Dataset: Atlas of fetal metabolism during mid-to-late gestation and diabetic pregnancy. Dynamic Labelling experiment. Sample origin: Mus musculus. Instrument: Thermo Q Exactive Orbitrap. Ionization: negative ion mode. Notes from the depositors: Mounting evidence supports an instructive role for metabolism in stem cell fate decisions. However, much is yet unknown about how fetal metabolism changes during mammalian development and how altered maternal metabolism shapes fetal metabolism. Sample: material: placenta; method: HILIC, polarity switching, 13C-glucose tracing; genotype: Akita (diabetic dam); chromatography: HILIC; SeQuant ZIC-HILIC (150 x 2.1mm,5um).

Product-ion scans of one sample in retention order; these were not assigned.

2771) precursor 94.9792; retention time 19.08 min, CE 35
58.9705:3 76.9686:100 94.9792:40

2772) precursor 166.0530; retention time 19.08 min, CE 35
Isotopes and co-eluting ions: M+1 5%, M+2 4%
68.9942:2 79.9558:39 80.9637:3 166.0528:100

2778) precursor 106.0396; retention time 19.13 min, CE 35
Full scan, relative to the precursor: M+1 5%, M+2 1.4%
64.0178:9 65.0130:21 65.9970:1 79.0286:2 106.0395:100

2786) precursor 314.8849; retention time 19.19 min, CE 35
271.0500:3 274.8916:14 296.8740:100 314.8843:100

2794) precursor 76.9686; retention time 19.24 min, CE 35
58.9705:2 59.9658:1 59.9838:1 76.9685:100

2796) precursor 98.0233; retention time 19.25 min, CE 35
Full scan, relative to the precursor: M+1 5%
50.1903:1 68.9943:3 70.0283:3 98.0233:100

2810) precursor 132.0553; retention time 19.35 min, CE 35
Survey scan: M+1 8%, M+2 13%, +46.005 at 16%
64.0179:20 65.0130:97 65.9971:40 67.0286:18 71.0123:16 80.9636:22 81.0442:16 82.0394:24 89.0227:11 91.0287:100 92.0129:32 92.0241:41 92.0320:29 105.0196:12 106.0395:96 106.0467:17 107.0235:40 115.0021:22 115.9192:95

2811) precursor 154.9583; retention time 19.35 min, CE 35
76.9686:1 136.9476:3 154.9582:100

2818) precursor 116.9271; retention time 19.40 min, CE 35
60.9915:2 73.0280:13 90.0082:8 94.9915:5 99.0074:1 99.9243:22 100.9246:1 116.9270:100

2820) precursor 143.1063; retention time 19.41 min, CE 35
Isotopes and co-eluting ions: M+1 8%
75.8765:2 97.0638:3 99.0436:5 99.0798:4 99.9242:3 116.0241:6 125.0590:4 143.1061:100

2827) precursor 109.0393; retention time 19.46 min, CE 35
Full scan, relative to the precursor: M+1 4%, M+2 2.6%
59.9801:8 67.0174:12 67.0286:12 68.0127:100 68.9963:10 83.0235:13

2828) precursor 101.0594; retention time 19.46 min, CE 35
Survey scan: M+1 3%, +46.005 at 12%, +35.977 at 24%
56.9944:5 58.0282:1 60.9917:2 73.0391:1 101.0593:100

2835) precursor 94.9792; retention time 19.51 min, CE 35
58.9705:3 76.9686:100 94.9793:43

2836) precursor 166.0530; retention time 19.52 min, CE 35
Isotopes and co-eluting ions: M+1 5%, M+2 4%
68.9943:2 79.9558:39 80.9637:3 166.0529:100

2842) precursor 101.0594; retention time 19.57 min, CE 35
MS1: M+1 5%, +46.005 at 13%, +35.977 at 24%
50.2324:47 54.4735:45 61.7272:46 68.7368:45 91.1738:100

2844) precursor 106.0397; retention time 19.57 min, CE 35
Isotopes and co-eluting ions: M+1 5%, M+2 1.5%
64.0178:9 65.0130:21 65.9970:2 79.0286:2 106.0395:100

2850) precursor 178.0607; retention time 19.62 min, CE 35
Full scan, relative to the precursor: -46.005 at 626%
54.2066:46 55.3855:48 57.6467:44 59.3616:49 82.0398:52 88.1692:52 89.3357:59 91.1758:62 109.0394:100 129.7992:60 150.2275:58 151.4627:60 152.0453:71

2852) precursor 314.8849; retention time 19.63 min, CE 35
271.0502:4 274.8931:8 296.8739:92 314.8843:100

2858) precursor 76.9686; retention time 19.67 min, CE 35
58.9705:2 59.9659:1 59.9838:1 76.9685:100

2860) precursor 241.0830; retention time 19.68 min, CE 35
84.8939:57 197.1539:100

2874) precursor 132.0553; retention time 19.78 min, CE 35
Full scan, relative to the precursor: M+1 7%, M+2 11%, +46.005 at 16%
64.0176:15 65.0130:81 65.9971:31 67.0287:28 68.9941:15 69.0163:10 71.0127:10 76.0979:10 80.9637:23 81.0444:14 82.0394:18 91.0287:100 92.0126:19 92.0240:37 92.0319:27 105.0439:17 106.0283:20 106.0397:99 106.0467:15 107.0236:44 108.9636:10 115.0019:32 115.0099:11 115.9192:81

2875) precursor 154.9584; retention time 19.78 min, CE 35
76.9686:1 136.9472:2 154.9583:100

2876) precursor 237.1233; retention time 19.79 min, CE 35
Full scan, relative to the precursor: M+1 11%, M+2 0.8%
137.0703:2 193.1332:17 224.9954:1 237.1235:100

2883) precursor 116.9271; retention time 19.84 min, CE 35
60.9916:3 71.0486:1 72.9682:1 73.0280:13 90.0082:12 94.9916:5 99.0069:2 99.9243:21 116.9270:100

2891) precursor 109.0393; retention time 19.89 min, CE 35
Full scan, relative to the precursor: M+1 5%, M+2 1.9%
65.9972:7 66.9889:5 67.0174:11 67.0286:6 68.0126:100 69.0441:7 83.0239:5 86.8622:6 89.9308:5

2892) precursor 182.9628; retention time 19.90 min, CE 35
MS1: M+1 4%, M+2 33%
74.9658:10 112.9596:100 156.0545:12

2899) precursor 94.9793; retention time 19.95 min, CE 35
58.9705:3 76.9685:100 94.9792:41

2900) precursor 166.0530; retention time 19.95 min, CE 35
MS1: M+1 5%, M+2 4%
68.9941:2 79.9558:36 80.9636:3 166.0529:100

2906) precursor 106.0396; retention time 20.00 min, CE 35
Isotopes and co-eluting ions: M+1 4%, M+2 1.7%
64.0178:9 65.0130:19 65.9970:2 79.0287:1 106.0395:100

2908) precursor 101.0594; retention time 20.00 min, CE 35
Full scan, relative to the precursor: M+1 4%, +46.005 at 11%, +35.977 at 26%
56.9943:5 60.9916:4 73.0393:2 101.0593:100

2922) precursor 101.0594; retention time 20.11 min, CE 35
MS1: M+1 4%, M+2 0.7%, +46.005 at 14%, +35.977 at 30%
59.0124:100 71.3100:80

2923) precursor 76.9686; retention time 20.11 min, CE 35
58.9705:3 59.9659:1 59.9838:2 76.9685:100

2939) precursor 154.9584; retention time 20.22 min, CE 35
76.9687:1 136.9356:1 136.9478:2 154.9583:100

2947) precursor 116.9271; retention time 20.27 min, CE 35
60.9916:4 71.0487:1 72.9684:1 73.0280:17 90.0082:10 94.9915:5 99.0071:1 99.9242:24 116.9270:100

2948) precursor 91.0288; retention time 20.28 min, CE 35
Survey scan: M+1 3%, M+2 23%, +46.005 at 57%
50.0022:1 64.0178:5 65.0131:10 74.9893:41 75.9608:5 91.0287:100

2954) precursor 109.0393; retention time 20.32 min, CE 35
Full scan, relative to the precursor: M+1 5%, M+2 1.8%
56.0051:6 65.9969:8 67.0173:10 68.0127:100 83.0487:9 96.0312:7

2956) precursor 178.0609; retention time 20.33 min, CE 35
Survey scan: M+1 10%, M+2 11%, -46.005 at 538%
56.9942:70 65.0129:66 96.0079:100 109.0390:87 156.9547:92 161.0455:70 165.8216:81

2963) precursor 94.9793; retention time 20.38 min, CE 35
58.9705:3 76.9685:100 94.9792:42

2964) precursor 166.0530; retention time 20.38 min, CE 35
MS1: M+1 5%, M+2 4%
68.9943:1 79.9558:39 80.9637:3 166.0529:100

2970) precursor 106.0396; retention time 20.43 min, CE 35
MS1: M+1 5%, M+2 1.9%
64.0178:9 65.0130:19 65.9970:2 79.0286:1 106.0395:100
